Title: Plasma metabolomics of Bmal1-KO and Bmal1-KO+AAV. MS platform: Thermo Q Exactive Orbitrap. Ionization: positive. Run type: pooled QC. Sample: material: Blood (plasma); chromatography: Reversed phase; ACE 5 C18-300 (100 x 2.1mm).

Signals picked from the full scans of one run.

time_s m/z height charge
63 176.997 3.6e4 -
65 195.993 2.1e4 -
66 89.531 4.8e4 -
66 130.065 2.7e4 -
66 291.043 1.1e5 1
66 118.032 8.6e4 -
66 112.534 8.1e4 -
66 90.028 7.4e4 -
66 90.037 5.0e4 -
66 253.126 2.8e4 -
67 186.980 1.7e5 -
67 113.030 1.1e5 -
67 204.966 5.4e4 -
67 163.013 4.4e4 -
67 159.963 4.4e4 -
67 140.951 3.6e4 -
67 321.973 3.4e4 -
67 180.989 3.0e4 -
67 157.077 2.6e4 -
67 155.974 2.6e4 -
67 183.137 2.4e4 -
67 173.051 2.4e4 -
67 257.146 8.6e4 -
67 118.942 3.5e4 -
67 135.537 2.8e4 -
68 198.087 8.8e4 -
68 289.118 4.6e4 -
68 165.962 2.1e4 -
69 267.136 9.1e4 1
69 237.126 8.8e4 1
69 136.048 2.8e4 -
69 143.996 1.8e5 -
69 99.044 1.2e5 -
69 82.537 1.2e5 -
69 102.034 8.0e4 -
69 146.029 8.0e4 -
69 130.016 7.5e4 -
69 91.028 5.8e4 -
69 87.081 5.4e4 -
69 101.096 4.7e4 -
69 93.037 4.3e4 -
69 88.525 4.2e4 -
69 81.521 3.8e4 -
69 90.020 3.6e4 -
69 90.977 2.8e4 -
69 82.027 2.6e4 -
69 108.081 2.2e4 -
69 101.528 2.1e4 -
72 73.065 7.9e4 -
72 81.070 6.6e4 -
72 257.146 6.9e4 -
73 135.101 5.2e4 -
74 157.083 1.3e5 -
74 188.978 2.5e4 -
74 191.104 2.4e4 -
75 80.050 2.8e4 -
76 198.025 7.1e4 -
76 123.103 2.8e4 -
76 121.096 2.5e4 -
76 198.087 9.2e4 -
77 413.265 2.8e4 1
77 239.161 6.2e4 -
81 70.066 3.8e4 -
83 159.963 3.8e4 -
83 122.060 2.4e4 -
83 143.039 2.4e4 -
84 100.033 5.2e4 -
84 88.525 4.1e4 -
85 157.046 3.1e4 -
85 143.081 2.4e4 -
87 223.988 8.0e4 -
87 199.987 6.9e4 -
87 179.493 2.2e4 -
88 174.976 3.9e4 -
88 158.040 3.6e4 -
88 184.969 3.5e4 -
88 254.948 4.9e4 -
90 167.012 2.9e4 -
90 183.988 2.5e4 -
91 163.964 1.2e5 -
91 151.035 9.9e4 1
91 70.013 7.1e4 -
91 102.034 4.1e4 -
91 114.073 2.9e4 -
91 93.070 2.2e4 -
91 162.967 1.7e5 -
91 142.962 3.1e4 -
91 114.956 2.2e4 -
91 135.945 1.7e5 -
91 200.972 1.4e5 -
91 172.040 1.3e5 -
91 257.146 9.6e4 -
91 153.955 8.8e4 -
91 163.940 8.5e4 -
91 146.961 7.7e4 -
91 157.974 6.7e4 -
91 171.101 5.9e4 -
91 213.922 4.2e4 -
91 181.950 4.2e4 -
91 181.085 3.4e4 -
91 142.991 3.4e4 -
91 167.055 2.8e4 -
91 167.070 2.7e4 -
91 203.938 2.3e4 -
92 102.055 6.9e4 -
92 218.110 2.4e4 -
92 140.961 7.4e4 -
92 236.938 6.2e4 -
92 158.972 5.6e4 -
96 226.953 5.1e4 -
97 446.119 3.2e4 -
98 129.052 2.0e5 -
102 193.988 2.7e4 -
102 131.974 2.3e4 -
103 159.963 3.6e4 -
104 231.933 3.3e4 -
106 251.141 3.3e4 -
106 174.024 2.1e4 -
106 120.981 2.3e4 -
106 87.027 2.3e4 -
107 117.980 2.6e4 -
109 191.000 2.5e4 -
109 151.008 2.1e4 -
109 113.057 3.5e4 -
110 103.539 2.5e4 -
110 105.003 8.3e4 -
110 282.087 2.4e4 -
110 94.065 2.2e4 -
111 260.105 5.9e4 1
111 132.998 2.5e4 -
111 239.088 7.2e4 -
113 83.022 1.4e5 -
113 84.960 1.4e5 -
113 102.970 8.5e4 -
114 142.962 2.3e4 -
118 130.050 1.3e5 -
118 204.993 6.6e4 -
118 212.094 3.0e4 -
118 167.037 2.3e5 1
119 86.993 3.8e4 -
121 341.932 3.5e4 -
121 171.174 3.1e4 -
121 158.154 3.0e4 -
121 128.519 3.0e4 -
121 170.096 2.5e4 -
121 255.008 2.3e4 -
121 228.981 2.3e4 -
121 186.007 2.2e4 -
121 276.986 8.2e4 -
121 248.991 5.5e4 -
121 309.961 4.1e4 -
121 312.481 3.7e4 -
121 245.945 3.5e4 -
121 334.980 3.1e4 -
121 436.340 4.3e4 -
121 296.953 3.6e4 -
121 222.112 2.4e4 -
122 131.515 9.9e4 -
122 221.992 8.2e4 -
122 281.007 5.9e4 -
122 135.080 4.8e4 -
122 191.971 4.1e4 -
122 187.939 3.8e4 -
122 262.164 3.3e4 -
122 285.984 3.0e4 -
122 235.960 2.8e4 -
122 289.955 2.6e4 -
122 115.095 2.5e4 -
122 415.018 2.4e4 -
122 263.956 8.8e4 -
122 146.529 8.3e4 -
122 196.977 8.1e4 -
122 290.979 8.0e4 -
122 166.025 7.2e4 -
122 187.986 6.2e4 -
122 143.010 5.5e4 -
122 334.476 3.6e4 -
122 124.507 3.4e4 -
122 161.961 3.3e4 -
122 167.997 3.0e4 -
122 292.956 1.0e5 -
122 181.016 4.9e4 -
122 191.001 4.4e4 -
122 221.493 6.6e4 -
122 416.013 4.9e4 -
122 137.096 4.4e4 -
122 443.978 4.2e4 -
122 223.096 3.7e4 -
122 153.498 2.5e4 -
122 136.507 1.6e5 -
122 392.286 7.8e4 -
122 220.495 4.7e4 -
122 262.010 4.6e4 -
123 373.098 8.1e4 -
123 117.018 7.5e4 -
123 291.010 6.3e4 -
123 148.096 5.1e4 -
123 305.966 9.8e4 -
123 435.976 2.1e5 -
123 430.489 1.4e5 2
123 137.524 1.0e5 -
123 223.063 9.1e4 -
123 631.005 7.6e4 -
123 116.070 1.1e5 -
123 601.057 3.1e4 -
123 121.065 2.1e5 -
123 119.081 1.1e5 -
123 404.033 8.7e4 -
123 394.985 7.3e4 -
123 163.075 6.2e4 -
123 119.085 6.0e4 -
123 158.996 2.4e4 -
124 615.033 2.2e5 1
124 165.039 1.7e5 -
124 310.016 1.5e5 -
124 372.100 1.1e5 -
124 436.983 1.0e5 -
124 146.081 7.4e4 -
124 70.001 2.7e4 -
124 434.980 2.6e4 -
124 115.003 2.2e5 -
124 221.012 1.1e5 -
124 429.979 6.8e4 -
124 172.010 6.1e4 -
124 189.507 5.6e4 -
124 199.043 3.4e4 -
124 105.018 3.2e4 -
124 391.987 2.5e4 -
124 220.993 2.0e5 -
124 599.056 1.4e5 -
124 173.153 5.7e4 -
124 633.007 2.6e4 -
124 415.018 2.5e4 -
124 226.055 1.3e5 -
124 159.137 1.0e5 -
124 224.076 6.2e4 -
124 113.505 3.6e4 -
124 520.137 2.4e4 -
124 442.976 1.9e5 -
124 149.023 1.5e5 -
124 204.519 1.4e5 -
124 451.988 5.9e4 -
124 203.001 5.8e4 -
124 411.023 3.3e4 -
124 128.519 2.9e4 -
124 164.055 2.3e4 -
125 433.977 1.1e5 -
125 600.058 5.7e4 -
125 459.954 3.0e4 -
125 214.003 8.7e4 -
125 123.080 7.1e4 -
125 240.096 7.1e4 -
125 196.991 6.5e4 -
125 415.963 5.1e4 -
125 158.154 2.8e4 -
125 84.021 2.3e4 -
125 213.009 1.5e5 -
125 248.991 8.4e4 -
125 429.024 7.7e4 -
125 163.132 5.4e4 -
125 469.998 5.2e4 -
125 256.030 4.7e4 -
125 219.993 2.1e5 2
125 123.117 1.2e5 -
125 205.018 1.1e5 -
125 146.014 8.8e4 -
125 445.119 8.7e4 -
125 279.158 8.4e4 -
125 291.975 5.9e4 -
125 124.507 5.6e4 -
125 137.132 1.1e5 -
125 288.982 5.4e4 -
125 219.494 4.8e4 -
125 237.184 4.8e4 -
126 179.106 5.7e4 -
126 134.004 4.8e4 -
126 169.010 1.9e5 -
126 235.002 1.2e5 -
126 242.982 7.4e4 -
126 224.128 6.0e4 -
126 179.999 5.4e4 -
126 155.143 5.4e4 -
126 392.286 5.3e4 -
126 191.971 5.0e4 -
126 137.096 3.5e4 -
126 167.142 3.3e4 -
126 122.510 1.8e5 -
126 261.008 1.7e5 1
126 236.997 1.2e5 -
126 146.529 7.4e4 -
126 143.010 5.1e4 -
126 312.481 3.9e4 -
126 289.955 3.9e4 -
126 328.983 3.1e4 -
126 257.247 3.1e4 -
126 185.189 2.9e4 -
126 88.023 1.8e5 -
126 201.955 8.2e4 -
126 294.959 7.1e4 -
126 235.960 3.2e4 -
126 228.981 3.0e4 -
126 347.976 2.7e4 -
126 115.095 2.3e4 -
126 251.024 2.2e4 -
126 189.122 1.5e5 -
126 131.515 1.3e5 -
126 263.956 1.0e5 -
126 105.037 5.4e4 -
126 446.119 3.8e4 -
126 235.205 3.7e4 -
126 264.962 3.3e4 -
126 216.991 2.8e4 -
126 211.168 2.8e4 -
126 167.997 2.7e4 -
126 285.017 2.7e4 -
126 296.954 2.6e4 -
126 217.950 2.4e4 -
126 285.984 2.4e4 -
126 227.934 2.1e4 -
127 155.020 7.6e4 2
127 196.976 6.3e4 -
127 436.341 4.0e4 -
127 187.939 3.6e4 -
127 182.962 3.4e4 -
127 151.075 3.3e4 -
127 312.980 2.8e4 -
127 172.096 2.5e4 -
127 209.003 2.3e4 -
127 334.979 2.3e4 -
127 200.172 2.1e4 -
127 297.081 4.7e4 -
127 309.961 4.2e4 -
127 255.008 3.3e4 -
127 104.071 2.3e4 -
127 148.039 3.9e4 -
127 105.070 2.6e4 -
127 158.996 2.4e4 -
127 128.070 2.1e4 -
127 161.961 3.6e4 -
127 262.164 3.4e4 -
127 222.112 3.1e4 -
127 223.169 2.9e4 -
127 143.070 2.8e4 -
127 186.007 2.4e4 -
128 219.966 1.3e5 -
128 341.932 3.5e4 -
128 139.050 3.2e4 -
128 141.055 2.2e4 -
128 276.986 7.4e4 -
128 79.055 3.6e4 -
128 108.081 2.3e4 -
128 167.033 2.2e4 -
128 124.047 2.1e4 -
128 226.097 2.1e4 -
128 520.138 2.9e4 -
128 140.115 2.7e4 -
128 161.096 5.1e4 -
129 144.956 9.5e4 -
129 172.977 8.9e4 -
129 162.997 3.0e4 -
129 122.060 2.2e4 -
129 167.070 2.2e4 -
129 122.019 5.7e4 -
129 169.158 2.4e4 -
129 131.070 2.5e4 -
130 142.991 2.9e4 -
130 167.977 2.2e4 -
130 134.987 4.7e4 -
130 121.028 3.0e4 -
131 113.964 9.5e4 -
131 116.966 5.3e4 -
131 128.107 2.4e4 -
131 183.174 2.2e4 -
132 118.942 2.8e4 -
132 82.538 4.3e4 -
133 120.023 1.8e5 -
133 105.003 8.5e4 -
133 140.995 6.9e4 -
133 88.525 3.9e4 -
133 102.034 2.8e4 -
133 100.076 2.7e4 -
133 107.070 2.5e4 -
133 80.050 2.1e4 -
133 345.059 5.1e4 -
133 237.146 2.5e4 -
135 171.026 2.5e4 -
135 130.065 2.4e4 -
135 232.979 1.4e5 1
135 149.045 6.5e4 -
135 181.010 6.0e4 -
135 104.519 3.4e4 -
135 337.974 2.6e4 -
135 204.026 2.1e4 -
135 189.127 2.1e4 -
135 189.962 2.1e4 -
135 209.964 1.0e5 -
135 167.055 8.9e4 -
135 93.037 8.3e4 -
135 171.014 6.0e4 -
135 209.005 4.0e4 -
